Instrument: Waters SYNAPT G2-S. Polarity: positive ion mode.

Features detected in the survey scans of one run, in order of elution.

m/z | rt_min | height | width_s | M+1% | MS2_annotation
259.1664 | 8.36 | 3.4e4 | 12 | - |
307.1861 | 8.36 | 1.2e3 | 28 | - |
100.5100 | 8.36 | 1.1e3 | 89 | - |
112.9665 | 8.36 | 7.4e2 | 77 | - |
119.0865 | 8.36 | 6.1e2 | 49 | - |
101.9640 | 8.36 | 5.3e2 | 52 | - |
359.2392 | 8.42 | 4.6e4 | 12 | - |
715.0219 | 8.42 | 6.6e2 | 24 | - |
137.9639 | 8.42 | 4.8e2 | 24 | - |
100.9568 | 8.50 | 4.3e3 | 177 | - |
358.3654 | 8.50 | 1.3e3 | 20 | - |
128.9574 | 8.50 | 6.0e2 | 33 | - |
115.9640 | 8.56 | 3.5e3 | 151 | - |
249.1808 | 8.56 | 5.5e2 | 20 | - |
133.9745 | 8.56 | 4.8e2 | 49 | - |
457.2321 | 8.56 | 3.3e2 | 20 | - |
703.5701 | 8.62 | 1.6e3 | 86 | - |
165.9906 | 8.62 | 1.1e3 | 91 | - |
219.1737 | 8.62 | 9.4e2 | 62 | - |
329.2063 | 8.62 | 9.1e2 | 24 | - |
813.5665 | 8.62 | 6.5e2 | 24 | - |
279.2310 | 8.70 | 3.9e3 | 20 | - |
141.9832 | 8.70 | 3.3e3 | 168 | - |
319.2240 | 8.70 | 2.2e3 | 24 | - |
126.9599 | 8.70 | 1.6e3 | 106 | - |
341.2072 | 8.70 | 1.2e3 | 20 | - |
239.0888 | 8.70 | 6.6e2 | 77 | - |
139.9878 | 8.76 | 8.2e3 | 167 | - |
269.2076 | 8.76 | 7.2e3 | 17 | - |
133.0633 | 8.76 | 2.4e3 | 137 | - |
117.9595 | 8.76 | 1.7e3 | 160 | - |
263.1973 | 8.76 | 1.4e3 | 17 | - |
287.1969 | 8.76 | 1.4e3 | 21 | - |
322.2705 | 8.84 | 3.0e3 | 17 | - |
215.8890 | 8.84 | 1.3e3 | 127 | - |
365.1346 | 8.89 | 7.5e4 | 13 | 18 |
395.2385 | 8.89 | 9.5e3 | 12 | - |
335.2179 | 8.89 | 1.1e3 | 32 | - |
704.5802 | 8.89 | 9.9e2 | 20 | - |
118.0656 | 8.89 | 7.1e2 | 32 | - |
299.1973 | 8.89 | 6.1e2 | 36 | - |
133.1006 | 8.89 | 3.0e2 | 17 | - |
351.0981 | 8.97 | 3.2e4 | 12 | - |
317.2078 | 8.97 | 7.0e3 | 20 | - |
313.2338 | 8.97 | 6.6e3 | 15 | - |
124.9643 | 8.97 | 3.4e3 | 140 | - |
277.2144 | 8.97 | 2.6e3 | 25 | - |
550.4273 | 8.97 | 1.1e3 | 15 | - |
236.1697 | 8.97 | 5.2e2 | 29 | - |
149.0231 | 9.03 | 2.0e3 | 17 | - |
191.1053 | 9.03 | 8.1e2 | 29 | - |
301.1402 | 9.09 | 3.7e4 | 20 | - |
759.5741 | 9.09 | 6.6e2 | 40 | - |
414.2668 | 9.09 | 6.5e2 | 49 | - |
368.4242 | 9.17 | 4.6e3 | 13 | - |
361.1464 | 9.17 | 5.0e2 | 44 | - |
813.5537 | 9.23 | 4.7e3 | 29 | 55 |
329.2076 | 9.23 | 1.6e3 | 25 | - |
478.3264 | 9.23 | 1.2e3 | 49 | - |
301.0738 | 9.23 | 5.5e2 | 74 | - |
327.2286 | 9.32 | 3.5e4 | 12 | - |
313.2132 | 9.32 | 7.3e3 | 17 | - |
283.2233 | 9.32 | 6.5e3 | 12 | - |
255.2102 | 9.32 | 1.7e3 | 17 | - |
811.5975 | 9.32 | 1.7e3 | 51 | - |
291.2289 | 9.32 | 1.5e3 | 33 | - |
243.8836 | 9.32 | 1.2e3 | 98 | - |
161.1328 | 9.32 | 1.1e3 | 29 | - |
675.3329 | 9.32 | 8.1e2 | 34 | - |
147.1168 | 9.32 | 7.7e2 | 20 | - |
148.0866 | 9.32 | 7.6e2 | 24 | - |
395.3657 | 9.38 | 2.3e4 | 29 | 36 |
350.2655 | 9.38 | 9.2e3 | 17 | - |
282.2785 | 9.38 | 3.9e3 | 12 | - |
297.2569 | 9.38 | 3.3e3 | 21 | - |
758.5641 | 9.46 | 3.6e3 | 46 | 44 |
749.4904 | 9.46 | 1.2e3 | 26 | - |
721.4564 | 9.46 | 1.1e3 | 46 | - |
849.5452 | 9.46 | 9.8e2 | 24 | - |
786.5970 | 9.52 | 3.9e4 | 41 | 49 | PC 36:2, C44H84NO8P [M+H]+
760.5811 | 9.52 | 3.8e4 | 42 | 43 | PC 34:1, C42H82NO8P [M+H]+
297.2391 | 9.52 | 3.3e4 | 17 | - |
345.2383 | 9.52 | 1.3e4 | 21 | - |
341.2650 | 9.52 | 8.8e3 | 17 | - |
703.5707 | 9.52 | 5.6e3 | 41 | 45 |
813.6807 | 9.52 | 5.1e3 | 38 | 44 | C47H93N2O6P [M+H]+
756.5483 | 9.52 | 2.3e3 | 41 | - |
184.0731 | 9.52 | 2.2e3 | 54 | - |
305.2450 | 9.52 | 2.0e3 | 16 | - |
767.4801 | 9.52 | 1.3e3 | 54 | - |
723.4891 | 9.52 | 1.3e3 | 42 | - |
828.5314 | 9.52 | 1.2e3 | 29 | - |
761.4778 | 9.52 | 1.2e3 | 42 | - |
827.5219 | 9.52 | 1.2e3 | 21 | - |
846.5530 | 9.52 | 7.1e2 | 46 | - |
753.4722 | 9.52 | 7.0e2 | 29 | - |
782.5639 | 9.58 | 1.6e4 | 29 | 48 | C42H82NNaO8P+
808.5786 | 9.58 | 1.5e4 | 38 | 57 |
167.9933 | 9.58 | 6.1e3 | 21 | - |
734.5658 | 9.58 | 5.4e3 | 50 | 61 |
537.3883 | 9.58 | 4.3e3 | 21 | - |
824.5504 | 9.58 | 4.1e3 | 38 | 57 |
553.3624 | 9.58 | 4.0e3 | 21 | - |
725.5501 | 9.58 | 2.6e3 | 21 | 68 |
184.8886 | 9.58 | 2.5e3 | 71 | - |
798.5432 | 9.58 | 2.3e3 | 41 | - |
767.4941 | 9.58 | 2.0e3 | 34 | - |
845.5371 | 9.58 | 1.6e3 | 50 | - |
343.2227 | 9.58 | 1.5e3 | 63 | - |
199.1803 | 9.58 | 1.4e3 | 87 | - |
776.4931 | 9.58 | 1.2e3 | 26 | - |
813.6135 | 9.58 | 1.2e3 | 29 | - |
751.4867 | 9.58 | 1.1e3 | 41 | - |
788.4983 | 9.58 | 1.0e3 | 58 | - |
731.4677 | 9.58 | 1.0e3 | 49 | - |
787.7595 | 9.58 | 9.9e2 | 33 | - |
833.5399 | 9.58 | 9.0e2 | 41 | - |
264.2676 | 9.58 | 8.6e2 | 46 | - |
789.6221 | 9.58 | 8.2e2 | 29 | - |
220.1118 | 9.58 | 8.0e2 | 107 | - |
170.0963 | 9.66 | 7.3e3 | 135 | - | C12H12N+
798.5334 | 9.66 | 3.3e3 | 38 | 61 |
171.1491 | 9.66 | 2.0e3 | 163 | - |
835.6599 | 9.66 | 2.0e3 | 42 | - |
848.5459 | 9.66 | 1.8e3 | 42 | - |
782.5047 | 9.66 | 1.5e3 | 25 | - |
795.5051 | 9.66 | 1.1e3 | 46 | - |
811.5109 | 9.66 | 1.1e3 | 46 | - |
382.3150 | 9.66 | 1.0e3 | 91 | - |
809.5030 | 9.66 | 9.9e2 | 34 | - |
174.1276 | 9.66 | 9.6e2 | 256 | - |
788.6649 | 9.66 | 9.3e2 | 33 | - |
832.5311 | 9.66 | 9.2e2 | 29 | - |
797.5048 | 9.66 | 8.4e2 | 53 | - |
796.0659 | 9.72 | 1.6e3 | 34 | - |
187.1259 | 9.72 | 1.4e3 | 110 | - |
812.6176 | 9.72 | 1.3e3 | 25 | - |
765.4935 | 9.72 | 1.3e3 | 25 | - |
736.4624 | 9.72 | 1.2e3 | 21 | - |
773.4977 | 9.72 | 8.1e2 | 58 | - |
311.2550 | 9.80 | 4.0e4 | 17 | 16 |
355.2810 | 9.80 | 7.2e3 | 17 | - |
321.2391 | 9.80 | 4.8e3 | 22 | - |
399.3063 | 9.80 | 1.8e3 | 25 | - |
805.5121 | 9.80 | 1.2e3 | 32 | - |
441.2952 | 9.80 | 1.0e3 | 29 | - |
780.5464 | 9.80 | 9.3e2 | 51 | - |
217.1043 | 9.86 | 3.6e3 | 256 | - |
363.2502 | 9.86 | 1.9e3 | 46 | - |
200.8627 | 9.86 | 1.4e3 | 45 | - |
301.0737 | 9.86 | 1.1e3 | 41 | - |
282.2210 | 9.94 | 8.0e3 | 20 | - |
455.3105 | 9.94 | 5.2e3 | 12 | - |
413.2646 | 9.94 | 5.2e3 | 29 | - |
279.0927 | 9.94 | 1.8e3 | 118 | - |
261.1091 | 9.94 | 1.8e3 | 95 | - |
171.0993 | 9.94 | 1.4e3 | 108 | - |
136.0216 | 9.94 | 9.1e2 | 126 | - |
282.2783 | 10.00 | 4.3e4 | 12 | - |
754.4762 | 10.00 | 7.7e2 | 65 | - |
308.2945 | 10.06 | 3.2e6 | 20 | - |
250.1773 | 10.06 | 1.1e4 | 12 | - |
791.5076 | 10.06 | 1.0e3 | 25 | - |
349.2703 | 10.14 | 4.8e4 | 20 | - |
270.2780 | 10.14 | 1.9e3 | 15 | - |
768.1453 | 10.14 | 5.5e2 | 33 | - |
425.3003 | 10.20 | 3.3e3 | 40 | - |
764.4766 | 10.20 | 7.2e2 | 17 | - |
439.3162 | 10.28 | 3.6e3 | 20 | - |
173.0785 | 10.34 | 2.8e3 | 155 | - |
790.5016 | 10.34 | 1.1e3 | 44 | - |
782.4930 | 10.34 | 6.9e2 | 42 | - |
802.3916 | 10.34 | 6.9e2 | 49 | - |
150.1024 | 10.42 | 8.9e2 | 45 | - |
796.5088 | 10.42 | 7.8e2 | 42 | - |
804.5102 | 10.42 | 6.7e2 | 85 | - |
301.1618 | 10.42 | 6.7e2 | 57 | - |
215.0878 | 10.42 | 4.9e2 | 28 | - |
310.3098 | 10.54 | 8.3e5 | 12 | - |
377.3013 | 10.62 | 4.0e4 | 17 | - |
463.3524 | 10.62 | 2.7e4 | 20 | - |
336.3250 | 10.62 | 2.1e3 | 17 | - |
812.6104 | 10.62 | 1.6e3 | 17 | - |
834.5935 | 10.62 | 1.0e3 | 45 | - |
243.1201 | 10.62 | 8.4e2 | 102 | - |
135.0028 | 10.67 | 5.8e2 | 158 | - |
413.2640 | 10.75 | 2.2e4 | 17 | - |
825.5232 | 10.75 | 8.2e2 | 45 | - |
758.5627 | 10.75 | 7.2e2 | 32 | - |
109.0761 | 10.75 | 7.1e2 | 72 | - |
761.5925 | 10.75 | 6.1e2 | 45 | - |
282.2205 | 10.81 | 5.1e2 | 17 | - |
483.3425 | 10.89 | 1.1e5 | 12 | - |
423.3220 | 10.89 | 6.7e3 | 20 | - |
785.4978 | 10.89 | 7.0e2 | 28 | - |
165.1132 | 10.89 | 6.3e2 | 105 | - |
110.0712 | 10.89 | 5.8e2 | 28 | - |
799.3010 | 10.89 | 5.3e2 | 52 | - |
215.1252 | 10.95 | 2.3e3 | 134 | - |
848.5327 | 10.95 | 6.8e2 | 40 | - |
756.1344 | 11.09 | 6.3e2 | 24 | - |
766.2715 | 11.09 | 5.3e2 | 37 | - |
441.2952 | 11.15 | 3.0e3 | 28 | - |
787.6128 | 11.15 | 9.9e2 | 40 | - |
312.3255 | 11.23 | 1.7e6 | 13 | - |
457.2702 | 11.23 | 1.6e3 | 23 | - |
760.5909 | 11.29 | 8.1e2 | 60 | - |
125.0905 | 11.29 | 7.2e2 | 60 | - |
723.4570 | 11.29 | 5.9e2 | 28 | - |
774.4836 | 11.29 | 4.2e2 | 28 | - |
655.4662 | 11.36 | 3.9e3 | 17 | - |
761.4765 | 11.36 | 7.5e2 | 48 | - |
759.5900 | 11.36 | 6.5e2 | 37 | - |
701.4446 | 11.48 | 6.7e2 | 20 | - |
351.0980 | 11.48 | 6.2e2 | 20 | - |
792.5046 | 11.56 | 6.0e2 | 41 | - |
748.6920 | 11.56 | 3.9e2 | 21 | - |
829.2729 | 11.62 | 4.5e2 | 35 | - |
397.3808 | 11.70 | 2.0e3 | 16 | - |
730.5688 | 11.70 | 6.9e2 | 36 | - |
685.4320 | 11.76 | 7.8e4 | 12 | 42 |
708.5078 | 11.76 | 7.7e4 | 16 | 44 |
663.4501 | 11.76 | 5.1e4 | 16 | 44 |
495.2636 | 11.76 | 1.1e4 | 12 | - |
607.3877 | 11.76 | 1.1e4 | 12 | - |
551.3263 | 11.76 | 7.2e3 | 20 | - |
829.5243 | 11.76 | 5.3e3 | 16 | - |
845.5035 | 11.76 | 1.2e3 | 12 | - |
831.5265 | 11.76 | 8.5e2 | 32 | - |
733.4685 | 11.76 | 5.3e2 | 40 | - |
701.4059 | 11.84 | 4.4e4 | 12 | 43 |
708.4356 | 11.89 | 6.2e2 | 23 | - |
150.1025 | 11.95 | 7.3e2 | 93 | - |
737.4726 | 12.03 | 9.2e2 | 73 | - |
775.5975 | 12.03 | 4.8e2 | 40 | - |
152.1176 | 12.03 | 4.0e2 | 36 | - |
759.3556 | 12.09 | 4.0e2 | 53 | - |
139.0981 | 12.09 | 3.8e2 | 40 | - |
829.5323 | 12.09 | 3.4e2 | 32 | - |
735.4744 | 12.23 | 1.9e3 | 28 | 55 |
136.0214 | 12.23 | 4.6e2 | 20 | - |
271.1866 | 12.23 | 4.4e2 | 25 | - |
130.0653 | 12.23 | 3.7e2 | 33 | - |
843.5394 | 12.31 | 1.4e3 | 12 | 51 |
719.4970 | 12.31 | 9.0e2 | 40 | - |
811.5034 | 12.31 | 7.0e2 | 28 | - |
133.0637 | 12.31 | 5.5e2 | 81 | - |
738.4728 | 12.36 | 4.3e2 | 48 | - |
301.0754 | 12.50 | 8.0e2 | 25 | - |
337.1042 | 12.50 | 6.4e2 | 36 | - |
311.2550 | 12.50 | 4.5e2 | 56 | - |
243.1193 | 12.56 | 7.1e2 | 60 | - |
333.0937 | 12.56 | 5.3e2 | 40 | - |
230.1433 | 12.64 | 5.0e2 | 28 | - |
775.6180 | 12.64 | 4.7e2 | 48 | - |
139.1229 | 12.64 | 4.5e2 | 45 | - |
326.3773 | 12.64 | 3.8e2 | 45 | - |
368.4241 | 12.64 | 3.6e2 | 25 | - |
301.1608 | 12.69 | 5.3e2 | 121 | - |
152.1180 | 12.77 | 5.5e2 | 53 | - |
289.1255 | 12.77 | 3.6e2 | 23 | - |
125.1074 | 12.83 | 1.3e3 | 231 | - |
766.4868 | 12.83 | 6.9e2 | 35 | - |
750.6827 | 12.83 | 5.5e2 | 33 | - |
721.3362 | 12.83 | 5.0e2 | 32 | - |
736.4644 | 12.89 | 7.1e2 | 33 | - |
136.0219 | 12.89 | 4.2e2 | 20 | - |
137.1074 | 12.97 | 7.8e2 | 210 | - |
111.0917 | 13.03 | 8.8e2 | 193 | - |
138.1025 | 13.11 | 1.2e3 | 93 | - |
164.1179 | 13.11 | 6.3e2 | 96 | - |
109.0758 | 13.17 | 6.9e2 | 81 | - |
124.0869 | 13.24 | 1.5e4 | 62 | 5 |
105.9537 | 13.24 | 9.6e3 | 24 | - |
128.1431 | 13.24 | 1.9e3 | 15 | - |
165.1134 | 13.24 | 1.8e3 | 20 | - |
123.0917 | 13.24 | 1.5e3 | 128 | - |
273.0937 | 13.24 | 1.4e3 | 68 | - |
179.0634 | 13.24 | 1.1e3 | 277 | - |
103.9555 | 13.30 | 1.9e4 | 20 | - |
144.9819 | 13.30 | 1.2e4 | 24 | - |
146.9801 | 13.30 | 4.6e3 | 24 | - |
229.1406 | 13.30 | 3.5e3 | 69 | - |
122.0963 | 13.30 | 2.1e3 | 12 | - |
290.0741 | 13.30 | 1.2e3 | 45 | - |
351.0980 | 13.30 | 1.1e3 | 24 | - |
361.1450 | 13.30 | 1.1e3 | 40 | - |
258.8987 | 13.36 | 8.6e3 | 24 | - |
462.8589 | 13.36 | 5.5e3 | 12 | - |
194.1172 | 13.36 | 2.4e3 | 24 | - |
721.5209 | 13.36 | 1.3e3 | 29 | - |
781.4928 | 13.36 | 8.1e2 | 42 | - |
292.0733 | 13.36 | 7.3e2 | 24 | - |
230.1401 | 13.45 | 5.1e3 | 16 | - |
139.9878 | 13.51 | 5.4e4 | 12 | - |
111.9684 | 13.59 | 3.5e3 | 36 | - |
127.9788 | 13.59 | 1.1e3 | 36 | - |
113.9637 | 13.65 | 6.7e4 | 33 | 6 |
241.8833 | 13.65 | 4.0e3 | 17 | 28 |
213.8886 | 13.65 | 3.2e3 | 25 | - |
101.9499 | 13.65 | 1.2e3 | 12 | - |
258.8612 | 13.65 | 1.0e3 | 17 | - |
215.8886 | 13.65 | 9.5e2 | 17 | - |
154.9903 | 13.73 | 8.0e2 | 15 | - |
138.9622 | 13.73 | 5.6e2 | 20 | - |
131.9299 | 13.78 | 6.6e3 | 20 | - |
133.9275 | 13.78 | 3.5e3 | 12 | - |
293.8549 | 13.78 | 1.4e3 | 12 | - |
185.8848 | 13.78 | 7.4e2 | 12 | - |
313.8034 | 13.78 | 4.4e2 | 23 | - |
217.8595 | 13.84 | 1.7e3 | 40 | - |
412.7645 | 13.84 | 9.2e2 | 20 | - |
149.9546 | 13.84 | 6.4e2 | 33 | - |
160.9503 | 13.84 | 5.0e2 | 33 | - |
131.9679 | 13.84 | 4.9e2 | 43 | - |
127.4571 | 13.84 | 4.6e2 | 23 | - |
291.8641 | 13.84 | 4.0e2 | 43 | - |
258.8854 | 13.92 | 1.9e3 | 43 | - |
135.9921 | 13.92 | 1.7e3 | 53 | - |
136.4627 | 13.92 | 9.9e2 | 28 | - |
295.8355 | 13.92 | 8.3e2 | 64 | - |
173.8697 | 13.92 | 7.2e2 | 40 | - |
171.4184 | 13.92 | 7.1e2 | 25 | - |
408.7849 | 13.92 | 7.0e2 | 32 | - |
145.9296 | 13.92 | 6.2e2 | 36 | - |
151.9451 | 13.92 | 5.3e2 | 32 | - |
325.8702 | 13.92 | 4.1e2 | 53 | - |
413.7614 | 13.92 | 2.8e2 | 28 | - |
298.8552 | 13.92 | 2.5e2 | 36 | - |
137.9876 | 13.98 | 2.7e4 | 56 | 7 |
303.8831 | 13.98 | 1.5e3 | 48 | - |
453.7828 | 13.98 | 1.2e3 | 25 | 16 |
260.8610 | 13.98 | 6.7e2 | 40 | - |
259.8645 | 13.98 | 4.3e2 | 36 | - |
196.4101 | 13.98 | 4.0e2 | 48 | - |
186.9563 | 13.98 | 3.8e2 | 23 | - |
194.9489 | 13.98 | 3.5e2 | 60 | - |
226.8959 | 13.98 | 2.9e2 | 36 | - |
262.8568 | 14.06 | 3.1e3 | 44 | - |
234.8619 | 14.06 | 2.0e3 | 56 | 17 |
191.9317 | 14.06 | 1.8e3 | 36 | - |
197.9108 | 14.06 | 1.2e3 | 51 | - |
172.8621 | 14.06 | 1.1e3 | 60 | - |
187.4069 | 14.06 | 4.8e2 | 40 | - |
365.1024 | 14.06 | 4.5e2 | 25 | - |
131.9737 | 14.06 | 3.6e2 | 51 | - |
251.9072 | 14.06 | 3.6e2 | 32 | - |
189.9348 | 14.06 | 3.4e2 | 28 | - |
288.8529 | 14.06 | 3.0e2 | 31 | - |
205.4150 | 14.06 | 3.0e2 | 25 | - |
334.8180 | 14.06 | 2.8e2 | 48 | - |
231.9585 | 14.06 | 2.8e2 | 28 | - |
239.9555 | 14.06 | 2.6e2 | 41 | - |
235.4001 | 14.06 | 2.6e2 | 36 | - |
265.8643 | 14.06 | 2.5e2 | 28 | - |
292.8571 | 14.06 | 2.3e2 | 44 | - |
193.9167 | 14.12 | 1.3e3 | 68 | - |
240.3907 | 14.12 | 6.6e2 | 36 | 33 |
240.8901 | 14.12 | 4.6e2 | 48 | - |
210.9411 | 14.12 | 4.0e2 | 32 | - |
239.3538 | 14.12 | 3.9e2 | 36 | - |
201.9058 | 14.12 | 3.4e2 | 23 | - |
348.8868 | 14.19 | 9.6e2 | 25 | - |
206.9476 | 14.19 | 6.4e2 | 44 | - |
412.7578 | 14.19 | 5.7e2 | 48 | - |
219.8975 | 14.19 | 5.3e2 | 72 | - |
110.9606 | 14.19 | 4.8e2 | 68 | - |
128.9710 | 14.19 | 4.3e2 | 44 | - |
336.8070 | 14.19 | 4.1e2 | 35 | - |
336.8613 | 14.19 | 3.6e2 | 40 | - |
355.8013 | 14.19 | 3.6e2 | 68 | - |
187.9073 | 14.19 | 3.4e2 | 41 | - |
329.8074 | 14.19 | 2.9e2 | 28 | - |
461.7375 | 14.19 | 2.5e2 | 31 | - |
385.8401 | 14.25 | 7.1e2 | 23 | - |
248.3587 | 14.25 | 5.5e2 | 41 | - |
178.9086 | 14.25 | 5.3e2 | 72 | - |
323.8304 | 14.25 | 4.0e2 | 48 | - |
122.9690 | 14.25 | 3.2e2 | 36 | - |
232.8652 | 14.25 | 3.1e2 | 36 | - |
405.7798 | 14.25 | 2.8e2 | 44 | - |
259.8583 | 14.25 | 2.7e2 | 31 | - |
177.9216 | 14.25 | 2.6e2 | 16 | - |
247.8917 | 14.31 | 1.1e3 | 56 | - |
183.9302 | 14.31 | 3.5e2 | 28 | - |
375.8515 | 14.31 | 3.0e2 | 51 | - |
170.9301 | 14.31 | 2.6e2 | 20 | - |
216.9335 | 14.39 | 5.9e2 | 28 | - |
285.8815 | 14.39 | 3.2e2 | 25 | - |
516.7218 | 14.39 | 2.6e2 | 28 | - |
425.7872 | 14.39 | 2.4e2 | 51 | - |
288.9161 | 14.45 | 3.7e2 | 28 | - |
273.8920 | 14.52 | 7.3e2 | 51 | - |
311.9371 | 14.52 | 3.3e2 | 40 | - |
329.8459 | 14.52 | 3.3e2 | 53 | - |
132.9041 | 14.52 | 2.5e2 | 44 | - |
210.9382 | 14.58 | 6.1e2 | 40 | - |
169.9139 | 14.58 | 2.8e2 | 56 | - |
